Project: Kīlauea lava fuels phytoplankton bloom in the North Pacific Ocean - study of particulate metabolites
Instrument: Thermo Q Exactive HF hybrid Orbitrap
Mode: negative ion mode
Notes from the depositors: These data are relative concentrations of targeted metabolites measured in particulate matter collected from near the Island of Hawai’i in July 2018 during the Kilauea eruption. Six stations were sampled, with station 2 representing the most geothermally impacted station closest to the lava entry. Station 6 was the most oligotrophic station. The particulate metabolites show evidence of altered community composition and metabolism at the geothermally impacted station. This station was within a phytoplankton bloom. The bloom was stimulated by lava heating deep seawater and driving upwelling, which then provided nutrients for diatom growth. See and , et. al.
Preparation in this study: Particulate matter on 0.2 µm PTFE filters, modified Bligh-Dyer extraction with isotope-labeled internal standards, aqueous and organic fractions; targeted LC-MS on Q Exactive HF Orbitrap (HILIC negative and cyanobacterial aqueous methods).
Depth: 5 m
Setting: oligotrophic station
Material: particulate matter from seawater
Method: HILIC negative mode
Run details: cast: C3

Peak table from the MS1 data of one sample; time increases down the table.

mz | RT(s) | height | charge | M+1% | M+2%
109.0396 | 559 | 1.7e5 | - | - | -
98.0236 | 559 | 7.6e4 | - | - | -
116.9489 | 559 | 4.6e4 | - | - | -
135.8938 | 560 | 2.2e5 | - | - | -
171.1383 | 560 | 6.4e4 | - | - | -
136.8765 | 561 | 1.6e5 | - | - | -
115.0390 | 561 | 7.5e4 | - | - | -
210.9375 | 561 | 7.5e4 | - | - | -
206.1628 | 561 | 4.4e4 | - | - | -
152.9259 | 562 | 8.3e4 | - | - | -
137.9395 | 562 | 6.8e4 | - | - | -
117.0910 | 563 | 7.3e4 | - | - | -
137.0346 | 563 | 5.2e4 | - | - | -
152.0345 | 563 | 4.9e4 | - | - | -
138.8744 | 564 | 1.7e5 | - | - | -
121.0285 | 564 | 1.4e5 | - | - | -
150.9496 | 564 | 1.3e5 | - | - | -
168.8355 | 564 | 9.1e4 | - | - | -
60.9793 | 564 | 7.6e4 | - | - | -
151.9504 | 564 | 4.1e4 | - | - | -
128.0344 | 564 | 3.8e4 | - | - | -
170.8326 | 565 | 1.1e5 | - | - | -
61.0099 | 565 | 9.6e4 | - | - | -
170.9365 | 565 | 6.6e4 | - | - | -
156.9956 | 565 | 4.7e4 | - | - | -
171.8308 | 566 | 2.9e5 | - | - | -
60.9574 | 566 | 1.3e5 | - | - | -
137.8909 | 566 | 9.3e4 | - | - | -
228.0700 | 566 | 6.6e4 | - | - | -
228.9043 | 566 | 6.5e4 | - | - | -
135.8938 | 567 | 2.3e5 | - | - | -
182.9295 | 567 | 1.4e5 | - | - | -
233.1544 | 567 | 6.0e4 | - | - | -
110.9332 | 567 | 5.5e4 | - | - | -
414.1633 | 568 | 6.2e4 | - | - | -
178.8332 | 569 | 1.3e5 | - | - | -
226.9069 | 569 | 8.3e4 | - | - | -
158.9081 | 570 | 2.0e5 | - | - | -
253.0931 | 571 | 9.7e4 | - | - | -
87.0076 | 571 | 5.2e4 | - | - | -
130.9562 | 571 | 4.6e4 | - | - | -
152.9468 | 572 | 9.1e4 | - | - | -
169.9165 | 572 | 5.8e4 | - | - | -
172.8299 | 573 | 6.8e4 | - | - | -
234.8984 | 574 | 8.2e4 | - | - | -
112.9982 | 574 | 6.0e4 | - | - | -
156.9111 | 575 | 2.5e5 | - | - | -
289.0699 | 575 | 1.8e5 | - | - | -
244.0826 | 576 | 3.3e5 | - | - | -
210.8400 | 576 | 1.2e5 | - | - | -
61.0359 | 576 | 9.5e4 | - | - | -
268.8782 | 576 | 6.1e4 | - | - | -
60.9830 | 577 | 3.5e5 | - | - | -
232.9012 | 577 | 3.3e5 | - | - | -
61.0034 | 577 | 7.5e4 | - | - | -
208.8428 | 578 | 3.0e5 | - | - | -
204.8484 | 578 | 2.7e5 | - | - | -
120.9538 | 578 | 1.8e5 | - | - | -
214.8588 | 578 | 1.0e5 | - | - | -
110.9334 | 578 | 7.2e4 | - | - | -
320.7322 | 578 | 2.8e5 | - | - | -
186.8822 | 578 | 2.4e5 | - | - | -
322.7293 | 578 | 2.2e5 | 1 | 36 | 46
212.8617 | 578 | 9.6e4 | - | - | -
205.8491 | 578 | 7.3e4 | - | - | -
231.8039 | 578 | 7.0e4 | - | - | -
196.8011 | 578 | 6.1e4 | - | - | -
318.7351 | 579 | 2.0e5 | - | - | -
108.9364 | 579 | 1.8e5 | - | - | -
136.8798 | 579 | 1.7e5 | - | - | -
231.9042 | 579 | 1.3e5 | - | - | -
321.7330 | 579 | 1.2e5 | - | - | -
122.9510 | 579 | 8.3e4 | - | - | -
190.9001 | 579 | 6.9e4 | - | - | -
233.9012 | 579 | 6.0e4 | - | - | -
266.7651 | 579 | 5.5e4 | - | - | -
188.8792 | 580 | 3.4e5 | - | - | -
230.8032 | 580 | 2.1e5 | - | - | -
270.7596 | 580 | 1.2e5 | - | - | -
187.8829 | 580 | 8.2e4 | - | - | -
266.8811 | 580 | 6.0e4 | - | - | -
60.9830 | 581 | 2.7e5 | - | - | -
60.8696 | 581 | 2.4e5 | - | - | -
190.8765 | 581 | 1.5e5 | - | - | -
209.8436 | 581 | 8.4e4 | - | - | -
188.9030 | 581 | 7.9e4 | - | - | -
272.7568 | 581 | 6.8e4 | - | - | -
128.5154 | 581 | 5.6e4 | - | - | -
229.8069 | 582 | 1.6e5 | - | - | -
207.8463 | 582 | 1.1e5 | - | - | -
284.7681 | 582 | 1.1e5 | - | - | -
268.7621 | 582 | 1.1e5 | - | - | -
130.5036 | 582 | 6.2e4 | - | - | -
181.0474 | 583 | 1.1e5 | - | - | -
319.7358 | 583 | 9.6e4 | - | - | -
282.7710 | 583 | 8.8e4 | - | - | -
177.8367 | 583 | 7.5e4 | - | - | -
60.9738 | 583 | 7.4e4 | - | - | -
166.0363 | 584 | 3.5e5 | - | - | -
172.9105 | 584 | 7.0e4 | - | - | -
162.8382 | 584 | 6.1e4 | - | - | -
259.9600 | 584 | 4.3e4 | - | - | -
276.9320 | 585 | 1.4e5 | - | - | -
138.0411 | 585 | 5.7e4 | - | - | -
164.8387 | 586 | 1.8e5 | - | - | -
259.9210 | 586 | 7.2e4 | - | - | -
212.9282 | 586 | 6.9e4 | - | - | -
216.8561 | 586 | 6.6e4 | - | - | -
184.8935 | 586 | 6.3e4 | - | - | -
211.9309 | 587 | 9.9e4 | - | - | -
112.9845 | 587 | 5.0e4 | - | - | -
261.9574 | 587 | 4.8e4 | - | - | -
234.9291 | 587 | 4.2e4 | - | - | -
102.0549 | 587 | 4.1e4 | - | - | -
209.9338 | 588 | 2.4e5 | - | - | -
308.8602 | 588 | 2.2e5 | - | - | -
107.0352 | 588 | 1.6e5 | - | - | -
306.8631 | 588 | 1.5e5 | - | - | -
311.9125 | 588 | 1.4e5 | - | - | -
131.2744 | 588 | 6.9e4 | - | - | -
130.9159 | 588 | 6.4e4 | - | - | -
180.0659 | 588 | 4.4e4 | - | - | -
195.9786 | 588 | 4.0e4 | - | - | -
312.8545 | 589 | 5.0e4 | - | - | -
136.8797 | 589 | 2.7e5 | - | - | -
61.1145 | 589 | 2.2e5 | - | - | -
336.8990 | 589 | 2.0e5 | 1 | 28 | -
286.7652 | 589 | 7.4e4 | - | - | -
130.5039 | 589 | 6.1e4 | - | - | -
605.5422 | 589 | 5.7e4 | - | - | -
129.2685 | 589 | 5.3e4 | - | - | -
331.9194 | 590 | 1.0e5 | - | - | -
329.9230 | 590 | 9.9e4 | - | - | -
247.0608 | 590 | 8.8e4 | - | - | -
316.7380 | 590 | 8.6e4 | - | - | -
196.8012 | 590 | 8.3e4 | - | - | -
242.7866 | 591 | 8.0e4 | - | - | -
293.1764 | 591 | 6.8e4 | - | - | -
188.0923 | 591 | 5.5e4 | - | - | -
280.7735 | 591 | 5.4e4 | - | - | -
240.7896 | 592 | 1.1e5 | - | - | -
116.9275 | 592 | 6.6e4 | - | - | -
605.5175 | 592 | 5.5e4 | - | - | -
228.0701 | 592 | 4.8e4 | - | - | -
93.9596 | 593 | 1.2e5 | - | - | -
61.0274 | 593 | 5.4e4 | - | - | -
197.9575 | 593 | 5.1e4 | - | - | -
312.8994 | 593 | 5.1e4 | - | - | -
188.8475 | 593 | 3.8e4 | - | - | -
258.9212 | 594 | 3.3e5 | - | - | -
94.9559 | 594 | 2.9e5 | - | - | -
332.9163 | 594 | 1.6e5 | - | - | -
128.8638 | 594 | 6.4e4 | - | - | -
626.1309 | 594 | 5.4e4 | - | - | -
233.1546 | 594 | 4.1e4 | - | - | -
242.1036 | 594 | 3.9e4 | - | - | -
60.9828 | 595 | 2.3e5 | - | - | -
170.9130 | 595 | 1.8e5 | 1 | 22 | -
160.8413 | 595 | 1.8e5 | - | - | -
290.8711 | 595 | 1.3e5 | - | - | -
87.0076 | 595 | 7.2e4 | - | - | -
112.9982 | 595 | 5.0e4 | - | - | -
128.5154 | 596 | 6.8e4 | - | - | -
330.9193 | 597 | 3.5e5 | - | - | -
168.9158 | 597 | 1.9e5 | - | - | -
292.8684 | 597 | 7.4e4 | - | - | -
626.1567 | 597 | 5.6e4 | - | - | -
60.9739 | 598 | 4.4e4 | - | - | -
256.2364 | 598 | 3.6e4 | - | - | -
173.9568 | 599 | 6.3e4 | - | - | -
260.9183 | 599 | 5.8e4 | - | - | -
192.8738 | 599 | 4.6e4 | - | - | -
152.9259 | 599 | 4.5e4 | - | - | -
72.9919 | 599 | 3.8e4 | - | - | -
424.8569 | 600 | 5.0e4 | - | - | -
130.9561 | 600 | 3.6e4 | - | - | -
268.9017 | 601 | 2.2e5 | - | - | -
310.8573 | 601 | 1.4e5 | - | - | -
127.0754 | 601 | 9.0e4 | - | - | -
228.9173 | 601 | 6.7e4 | - | - | -
290.9062 | 601 | 6.4e4 | - | - | -
252.9419 | 601 | 5.1e4 | - | - | -
61.0361 | 601 | 4.8e4 | - | - | -
171.0657 | 602 | 1.5e5 | - | - | -
227.7493 | 602 | 9.0e4 | - | - | -
128.5154 | 602 | 6.7e4 | - | - | -
128.8637 | 602 | 6.3e4 | - | - | -
155.9461 | 602 | 4.7e4 | - | - | -
337.8987 | 602 | 3.7e4 | - | - | -
96.9534 | 602 | 3.5e4 | - | - | -
170.9962 | 603 | 1.5e5 | - | - | -
257.9250 | 603 | 1.2e5 | - | - | -
289.9089 | 603 | 1.1e5 | - | - | -
137.8907 | 603 | 5.7e4 | - | - | -
137.9395 | 603 | 4.2e4 | - | - | -
154.9465 | 604 | 3.2e5 | - | - | -
270.8988 | 604 | 1.3e5 | - | - | -
396.8658 | 604 | 4.7e4 | - | - | -
136.8798 | 605 | 3.3e5 | - | - | -
187.0971 | 605 | 1.5e5 | - | - | -
189.8801 | 605 | 7.2e4 | - | - | -
212.9283 | 605 | 5.5e4 | - | - | -
328.8447 | 605 | 3.5e4 | - | - | -
269.9013 | 606 | 3.9e4 | - | - | -
172.9104 | 607 | 6.5e4 | - | - | -
192.8737 | 607 | 3.3e4 | - | - | -
311.9024 | 608 | 6.9e4 | - | - | -
95.9566 | 608 | 4.4e4 | - | - | -
212.9477 | 609 | 2.6e5 | - | - | -
444.8645 | 609 | 4.7e4 | - | - | -
184.8935 | 609 | 3.9e4 | - | - | -
214.9450 | 609 | 1.4e5 | - | - | -
250.9219 | 609 | 5.8e4 | - | - | -
84.0079 | 609 | 2.8e4 | - | - | -
370.8691 | 610 | 3.3e5 | 1 | 21 | -
287.9118 | 610 | 3.2e5 | - | - | -
348.8697 | 610 | 2.7e5 | - | - | -
346.8796 | 610 | 2.5e5 | - | - | -
234.9216 | 610 | 2.3e5 | - | - | -
366.8865 | 610 | 2.3e5 | - | - | -
138.8591 | 610 | 1.9e5 | - | - | -
125.8990 | 610 | 1.6e5 | - | - | -
424.8568 | 610 | 1.3e5 | - | - | -
430.8356 | 610 | 1.2e5 | - | - | -
442.8672 | 610 | 1.0e5 | - | - | -
365.8893 | 610 | 8.9e4 | - | - | -
348.8766 | 610 | 8.5e4 | - | - | -
352.8586 | 610 | 8.0e4 | - | - | -
115.9198 | 610 | 5.4e4 | - | - | -
128.5152 | 610 | 5.3e4 | - | - | -
293.1764 | 610 | 5.2e4 | - | - | -
60.9569 | 611 | 5.3e4 | - | - | -
150.0552 | 612 | 1.7e5 | - | - | -
245.0433 | 612 | 8.0e4 | - | - | -
294.8886 | 612 | 7.5e4 | - | - | -
311.1617 | 612 | 6.8e4 | - | - | -
192.8055 | 612 | 6.3e4 | - | - | -
338.0059 | 613 | 3.0e5 | 1 | 22 | 61
113.9228 | 613 | 2.4e5 | - | - | -
78.9657 | 613 | 5.0e4 | - | - | -
60.9831 | 614 | 1.4e5 | - | - | -
302.0291 | 614 | 6.5e4 | - | - | -
226.0719 | 614 | 5.9e4 | - | - | -
207.8464 | 614 | 4.6e4 | - | - | -
167.0577 | 615 | 7.2e4 | - | - | -
200.0926 | 615 | 7.1e4 | - | - | -
182.0817 | 615 | 7.1e4 | - | - | -
342.0001 | 615 | 6.8e4 | - | - | -
194.8035 | 616 | 1.1e5 | - | - | -
197.0678 | 616 | 4.6e4 | - | - | -
293.8914 | 617 | 8.1e4 | - | - | -
181.0711 | 617 | 6.5e4 | - | - | -
357.9551 | 617 | 6.2e4 | - | - | -
355.9581 | 617 | 6.0e4 | - | - | -
252.9417 | 617 | 5.1e4 | - | - | -
158.0075 | 617 | 5.1e4 | - | - | -
165.0187 | 617 | 4.1e4 | - | - | -
79.9561 | 617 | 3.7e4 | - | - | -
210.0593 | 617 | 3.5e4 | - | - | -
339.9802 | 617 | 3.0e4 | - | - | -
103.0389 | 618 | 3.4e4 | - | - | -
106.0400 | 619 | 2.3e5 | - | - | -
172.9104 | 619 | 6.1e4 | - | - | -
107.0352 | 619 | 4.8e4 | - | - | -
233.1545 | 619 | 3.0e4 | - | - | -
94.9559 | 620 | 1.5e5 | - | - | -
116.9166 | 620 | 5.7e4 | - | - | -
169.9166 | 620 | 5.0e4 | - | - | -
289.0699 | 620 | 2.7e5 | - | - | -
227.7444 | 620 | 4.8e4 | - | - | -
61.0014 | 621 | 8.2e4 | - | - | -
112.9845 | 621 | 5.7e4 | - | - | -
137.8908 | 621 | 4.2e4 | - | - | -
219.0453 | 622 | 9.7e4 | - | - | -
291.0670 | 623 | 1.0e5 | - | - | -
60.8694 | 623 | 6.5e4 | - | - | -
110.8979 | 623 | 5.1e4 | - | - | -
210.8400 | 623 | 4.5e4 | - | - | -
217.0482 | 624 | 2.9e5 | - | - | -
260.7611 | 624 | 3.5e4 | - | - | -
111.9257 | 625 | 3.1e5 | - | - | -
89.0233 | 625 | 7.4e4 | - | - | -
133.2804 | 625 | 4.4e4 | - | - | -
128.9989 | 626 | 3.1e4 | - | - | -
60.8695 | 627 | 5.9e4 | - | - | -
130.9561 | 627 | 4.4e4 | - | - | -
132.4921 | 627 | 4.4e4 | - | - | -
137.9395 | 627 | 3.6e4 | - | - | -
72.9919 | 628 | 3.8e4 | - | - | -
142.9143 | 629 | 4.0e4 | - | - | -
605.5187 | 630 | 4.2e4 | - | - | -
95.9190 | 630 | 4.1e4 | - | - | -
168.8355 | 630 | 3.4e4 | - | - | -
89.9685 | 631 | 1.2e5 | - | - | -
227.7495 | 631 | 6.4e4 | - | - | -
143.0452 | 631 | 5.8e4 | - | - | -
96.9271 | 631 | 5.4e4 | - | - | -
116.9275 | 631 | 4.6e4 | - | - | -
213.0729 | 631 | 4.3e4 | - | - | -
172.9104 | 631 | 3.8e4 | - | - | -
140.0011 | 632 | 5.4e4 | - | - | -
132.9137 | 632 | 4.8e4 | - | - | -
323.1015 | 632 | 3.6e4 | - | - | -
287.1253 | 632 | 1.9e5 | - | - | -
248.9346 | 632 | 1.1e5 | - | - | -
155.0107 | 632 | 6.9e4 | - | - | -
250.9315 | 632 | 6.1e4 | - | - | -
110.8979 | 632 | 5.6e4 | - | - | -
308.8779 | 633 | 7.5e4 | - | - | -
132.8568 | 633 | 4.1e4 | - | - | -
314.7263 | 633 | 4.0e4 | - | - | -
187.0607 | 634 | 1.3e5 | - | - | -
128.8641 | 635 | 9.6e4 | - | - | -
228.0700 | 635 | 4.1e4 | - | - | -
321.7330 | 635 | 3.9e4 | - | - | -
130.7778 | 635 | 3.6e4 | - | - | -
160.8414 | 636 | 1.2e5 | - | - | -
331.9191 | 636 | 3.1e4 | - | - | -
210.8400 | 637 | 3.7e4 | - | - | -
137.9395 | 637 | 3.2e4 | - | - | -
128.5156 | 638 | 9.5e4 | - | - | -
132.4918 | 638 | 4.4e4 | - | - | -
215.0325 | 639 | 1.6e5 | - | - | -
96.9210 | 639 | 1.4e5 | - | - | -
83.0239 | 639 | 1.2e5 | - | - | -
130.5039 | 639 | 9.5e4 | - | - | -
204.8251 | 639 | 7.1e4 | - | - | -
107.0352 | 639 | 6.4e4 | - | - | -
207.8462 | 639 | 3.3e4 | - | - | -
167.0125 | 640 | 7.7e4 | - | - | -
199.9536 | 640 | 3.4e4 | - | - | -
184.0068 | 642 | 1.9e5 | - | - | -
160.0274 | 644 | 4.3e4 | - | - | -
660.6638 | 644 | 4.0e4 | - | - | -
123.9010 | 645 | 3.0e5 | - | - | -
108.9009 | 645 | 6.9e4 | - | - | -
99.9247 | 646 | 1.1e5 | - | - | -
283.1303 | 646 | 8.1e4 | - | - | -
217.0296 | 646 | 5.2e4 | - | - | -
138.0187 | 646 | 4.0e4 | - | - | -
327.1202 | 647 | 2.3e5 | - | - | -
286.1065 | 647 | 6.6e4 | - | - | -
198.9539 | 648 | 1.9e5 | - | - | -
168.0174 | 648 | 5.7e4 | - | - | -
819.6732 | 648 | 5.3e4 | - | - | -
128.7829 | 648 | 3.5e4 | - | - | -
236.1139 | 649 | 1.2e5 | - | - | -
137.9173 | 649 | 5.8e4 | - | - | -
132.9134 | 649 | 5.6e4 | - | - | -
265.1198 | 649 | 5.2e4 | - | - | -
156.9957 | 649 | 5.0e4 | - | - | -
434.4914 | 649 | 4.7e4 | - | - | -
729.3385 | 649 | 4.3e4 | - | - | -
124.0141 | 649 | 3.0e4 | - | - | -
785.0038 | 650 | 1.5e5 | - | - | -
783.0063 | 650 | 1.2e5 | - | - | -
125.8990 | 650 | 1.1e5 | - | - | -
491.4887 | 650 | 8.4e4 | - | - | -
135.9201 | 650 | 7.6e4 | - | - | -
800.6750 | 650 | 6.7e4 | - | - | -
782.3428 | 650 | 5.3e4 | - | - | -
835.0120 | 650 | 5.0e4 | - | - | -
245.0432 | 651 | 2.3e5 | - | - | -
154.0170 | 651 | 2.0e5 | - | - | -
338.9664 | 651 | 9.9e4 | - | - | -
340.9635 | 651 | 6.2e4 | - | - | -
622.0004 | 651 | 6.0e4 | - | - | -
596.4971 | 651 | 5.8e4 | - | - | -
436.4881 | 652 | 7.1e4 | - | - | -
597.4955 | 652 | 6.3e4 | - | - | -
364.8894 | 653 | 2.1e5 | - | - | -
292.8920 | 653 | 2.1e5 | - | - | -
356.9832 | 653 | 2.0e5 | - | - | -
287.9121 | 653 | 1.5e5 | - | - | -
128.5150 | 653 | 1.3e5 | - | - | -
659.9988 | 653 | 1.1e5 | - | - | -
199.9698 | 653 | 1.0e5 | - | - | -
461.9915 | 653 | 8.7e4 | - | - | -
162.8417 | 654 | 2.3e5 | - | - | -
840.0033 | 654 | 2.0e5 | - | - | -
498.3257 | 654 | 2.0e5 | - | - | -
268.9017 | 654 | 1.9e5 | - | - | -
310.9026 | 654 | 1.9e5 | - | - | -
693.3368 | 654 | 1.8e5 | - | - | -
500.9877 | 654 | 1.7e5 | - | - | -
234.9217 | 654 | 1.5e5 | - | - | -
370.8691 | 654 | 1.5e5 | - | - | -
623.9970 | 654 | 1.3e5 | - | - | -
233.9243 | 654 | 1.3e5 | - | - | -
246.9825 | 654 | 1.2e5 | - | - | -
94.9299 | 654 | 1.1e5 | - | - | -
366.8868 | 654 | 1.0e5 | - | - | -
227.7473 | 654 | 9.6e4 | - | - | -
517.3241 | 654 | 9.4e4 | - | - | -
305.9773 | 654 | 8.3e4 | - | - | -
606.9949 | 654 | 7.4e4 | - | - | -
768.6675 | 654 | 6.8e4 | - | - | -
605.6628 | 654 | 5.6e4 | - | - | -
487.4949 | 654 | 4.6e4 | - | - | -
130.8605 | 655 | 2.3e5 | - | - | -
